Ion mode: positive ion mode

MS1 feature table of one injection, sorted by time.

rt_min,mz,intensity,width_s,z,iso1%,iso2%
2.20,207.110,1.3e4,2,-,-,-
2.20,516.762,6.3e3,2,-,-,-
2.20,201.043,5.8e3,2,-,-,-
2.20,218.977,4.8e3,16,-,-,-
2.20,341.781,4.6e3,2,-,-,-
2.21,427.222,3.7e3,2,2,29,-
2.22,334.158,7.3e3,2,2,23,-
2.22,446.258,9.5e3,2,-,-,-
2.22,316.141,7.3e3,1,2,34,-
2.22,593.329,7.1e3,2,-,-,-
2.22,372.707,4.4e3,2,-,-,-
2.23,517.261,7.5e3,3,1,28,-
2.23,384.183,6.0e3,2,2,44,-
2.23,344.181,5.2e3,2,-,-,-
2.23,345.210,4.4e3,2,2,31,-
2.23,175.122,4.7e3,2,-,-,-
2.23,227.121,3.7e3,1,-,-,-
2.24,485.357,1.1e4,2,1,27,-
2.24,606.317,5.3e3,2,2,64,-
2.25,206.049,5.5e3,1,-,-,-
2.26,586.334,6.1e3,2,2,64,-
2.26,270.191,5.9e3,2,-,-,-
2.26,480.259,4.3e3,2,-,-,-
2.27,296.135,1.7e4,2,-,-,-
2.27,229.155,1.3e4,3,-,-,-
2.27,279.092,7.1e3,13,-,-,-
2.27,142.976,2.5e4,23,-,-,-
2.27,255.942,1.2e4,5,-,-,-
2.27,165.046,7.3e3,246,-,-,-
2.28,181.072,2.6e4,2,-,-,-
2.28,400.223,4.4e3,1,-,-,-
2.28,383.560,4.9e3,2,3,63,-
2.29,500.923,1.0e4,2,3,76,-
2.30,239.149,1.0e4,3,-,-,-
2.30,262.133,8.6e3,2,-,-,-
2.30,136.061,5.0e3,5,-,-,-
2.30,561.820,4.2e3,2,2,47,-
2.30,392.706,4.0e3,2,2,53,-
2.30,298.096,1.2e4,5,1,15,-
2.30,588.815,6.3e3,2,2,41,-
2.30,230.138,6.0e3,4,-,-,-
2.30,202.013,5.4e3,98,-,-,-
2.30,588.563,5.2e3,2,2,89,-
2.30,544.058,4.8e3,2,-,-,-
2.30,355.056,4.1e3,2,-,-,-
2.31,571.059,5.2e3,2,2,49,-
2.31,592.708,4.8e3,2,-,-,-
2.31,571.306,4.8e3,2,-,-,-
2.31,375.187,4.7e3,3,-,-,-
2.31,353.218,3.9e3,3,-,-,-
2.31,561.565,3.8e3,2,2,86,-
2.31,561.299,3.7e3,3,-,-,-
2.31,428.226,6.0e3,2,3,69,-
2.31,592.509,5.6e3,3,-,-,-
2.31,230.141,5.3e3,3,-,-,-
2.31,551.305,4.7e3,3,2,105,-
2.31,641.830,4.7e3,2,2,73,-
2.31,592.307,4.0e3,2,-,-,-
2.32,569.068,8.6e3,2,2,76,-
2.32,551.561,6.2e3,2,-,-,-
2.32,601.331,1.4e4,2,1,29,-
2.32,275.111,9.2e3,2,-,-,-
2.33,243.184,2.4e4,2,-,-,-
2.33,148.112,2.1e4,2,1,13,-
2.33,346.219,1.3e4,2,1,19,-
2.33,229.155,1.1e4,4,-,-,-
2.33,701.281,1.1e4,3,-,-,-
2.33,276.181,5.2e3,2,-,-,-
2.33,615.125,4.2e3,2,-,-,-
2.33,615.323,3.9e3,2,-,-,-
2.33,243.044,2.7e4,2,-,-,-
2.33,160.076,2.1e4,2,-,-,-
2.33,373.002,1.1e4,3,-,-,-
2.33,341.012,9.8e3,2,1,13,-
2.33,689.165,7.6e3,1,1,33,-
2.33,131.071,6.0e3,2,-,-,-
2.33,252.048,4.4e3,2,-,-,-
2.33,142.540,3.8e3,2,-,-,-
2.33,431.153,3.7e3,1,-,-,-
2.34,306.038,2.0e4,3,1,12,-
2.34,284.071,1.4e4,2,-,-,-
2.34,91.054,1.3e4,2,-,-,-
2.34,273.071,8.0e3,2,-,-,-
2.34,302.081,7.6e3,2,1,15,-
2.34,466.108,5.5e3,2,-,-,-
2.34,438.588,5.4e3,2,-,-,-
2.34,345.091,5.4e3,2,-,-,-
2.34,531.083,5.0e3,1,-,-,-
2.34,469.116,4.7e3,2,-,-,-
2.34,193.521,4.7e3,3,-,-,-
2.34,311.031,4.5e3,3,-,-,-
2.34,586.298,4.0e3,3,-,-,-
2.34,438.916,3.8e3,2,-,-,-
2.35,416.249,4.6e3,2,2,49,-
2.35,414.905,8.6e3,2,3,67,-
2.36,708.363,8.0e3,2,2,45,-
2.36,566.893,6.3e3,3,-,-,-
2.36,708.106,5.2e3,2,2,120,-
2.36,566.688,4.9e3,2,-,-,-
2.37,734.302,9.5e3,2,-,-,-
2.37,567.089,6.2e3,3,-,-,-
2.37,386.629,1.3e4,2,2,34,-
2.37,698.384,4.2e3,3,1,38,-
2.38,297.170,1.5e4,3,-,-,-
2.38,577.260,9.3e3,2,-,-,-
2.38,441.332,1.0e4,2,-,-,-
2.38,221.169,1.0e4,2,-,-,-
2.38,718.038,5.2e3,2,3,94,-
2.39,236.073,5.0e3,3,-,-,-
2.39,682.378,4.7e3,2,3,66,-
2.39,682.033,4.3e3,2,-,-,-
2.39,376.170,4.2e3,3,-,-,-
2.40,561.285,3.7e3,2,2,63,-
2.40,413.139,1.1e4,2,-,-,-
2.40,692.040,6.1e3,2,3,124,-
2.40,437.260,5.2e3,2,-,-,-
2.41,360.683,1.2e4,2,-,-,-
2.41,480.906,5.9e3,2,-,-,-
2.42,676.340,1.1e4,3,2,49,-
2.42,360.932,8.9e3,2,-,-,-
2.42,390.186,8.1e3,2,-,-,-
2.42,279.092,7.3e3,12,-,-,-
2.42,132.101,6.7e3,2,-,-,-
2.42,442.558,5.7e3,2,3,74,-
2.42,244.117,4.5e3,2,-,-,-
2.42,676.081,8.8e3,2,2,108,-
2.42,362.189,5.6e3,2,-,-,-
2.42,622.317,4.7e3,3,-,-,-
2.42,685.823,4.1e3,2,-,-,-
2.43,676.331,1.3e4,2,-,-,-
2.43,378.630,5.8e3,2,2,43,-
2.43,718.301,5.7e3,2,-,-,-
2.43,487.259,5.0e3,2,2,59,-
2.43,218.974,4.7e3,4,-,-,-
2.43,487.508,4.4e3,3,-,-,-
2.44,300.198,4.6e3,3,-,-,-
2.44,271.161,3.6e3,3,-,-,-
2.44,177.954,6.3e3,42,-,-,-
2.44,321.131,5.8e3,2,-,-,-
2.45,316.211,1.6e4,2,-,-,-
2.45,298.040,5.4e3,19,-,-,-
2.46,147.035,4.0e3,17,-,-,-
2.46,139.018,9.7e3,208,-,-,-
2.46,257.979,5.3e3,3,-,-,-
2.47,319.133,9.4e3,3,-,-,-
2.47,506.262,8.5e3,2,2,62,-
2.47,341.115,8.0e3,2,-,-,-
2.47,239.969,5.9e3,2,-,-,-
2.48,506.517,9.9e3,2,-,-,-
2.48,506.270,8.3e3,2,2,64,-
2.48,470.722,5.9e3,2,-,-,-
2.48,301.119,6.4e3,4,1,13,-
2.49,424.897,7.1e3,2,3,70,-
2.49,494.622,6.1e3,2,3,103,-
2.49,371.221,4.2e3,2,-,-,-
2.49,384.771,1.4e4,2,2,48,-
2.50,520.243,5.1e3,3,-,-,-
2.50,467.264,4.8e3,2,-,-,-
2.50,712.363,3.7e3,3,-,-,-
2.50,520.571,3.9e3,2,-,-,-
2.51,344.180,1.1e4,2,-,-,-
2.52,88.952,2.8e4,2,-,-,-
2.52,318.877,1.3e4,2,-,-,-
2.52,188.918,1.1e4,1,-,-,-
2.52,100.112,1.1e4,2,-,-,-
2.52,273.955,1.0e4,14,-,-,-
2.52,120.081,9.3e3,3,-,-,-
2.52,280.098,8.7e3,2,-,-,-
2.52,299.044,5.7e3,2,-,-,-
2.52,77.038,5.6e3,2,-,-,-
2.52,585.372,1.2e4,3,1,30,-
2.52,272.933,7.7e3,23,-,-,-
2.52,176.554,5.0e3,40,-,-,-
2.52,293.193,4.0e3,2,2,38,-
2.53,523.232,9.1e3,2,3,82,-
2.53,392.679,8.3e3,2,2,39,-
2.53,392.928,5.9e3,2,-,-,-
2.53,429.225,4.8e3,2,2,35,-
2.53,523.909,4.1e3,2,-,-,-
2.53,166.086,3.9e3,2,-,-,-
2.54,295.129,2.3e4,2,1,15,-
2.54,195.087,1.9e4,2,-,-,-
2.54,396.871,1.2e4,2,3,67,-
2.54,765.367,7.7e3,2,2,81,-
2.54,237.002,4.7e3,4,-,-,-
2.54,70.013,5.8e3,112,-,-,-
2.54,472.792,4.4e3,2,-,-,-
2.55,130.159,1.8e4,2,1,13,-
2.55,460.925,6.1e3,3,1,22,-
2.56,500.262,4.1e3,3,3,52,-
2.56,600.116,4.2e3,2,-,-,-
2.57,421.991,5.0e3,2,-,-,-
2.57,519.248,4.5e3,2,2,58,-
2.57,547.759,9.7e3,2,2,60,-
2.57,378.157,4.2e3,2,-,-,-
2.58,463.910,4.9e3,2,3,73,-
2.58,372.220,4.2e3,3,-,-,-
2.58,491.751,4.0e3,2,-,-,-
2.58,358.198,1.9e4,2,1,17,-
2.58,403.199,3.8e3,2,-,-,-
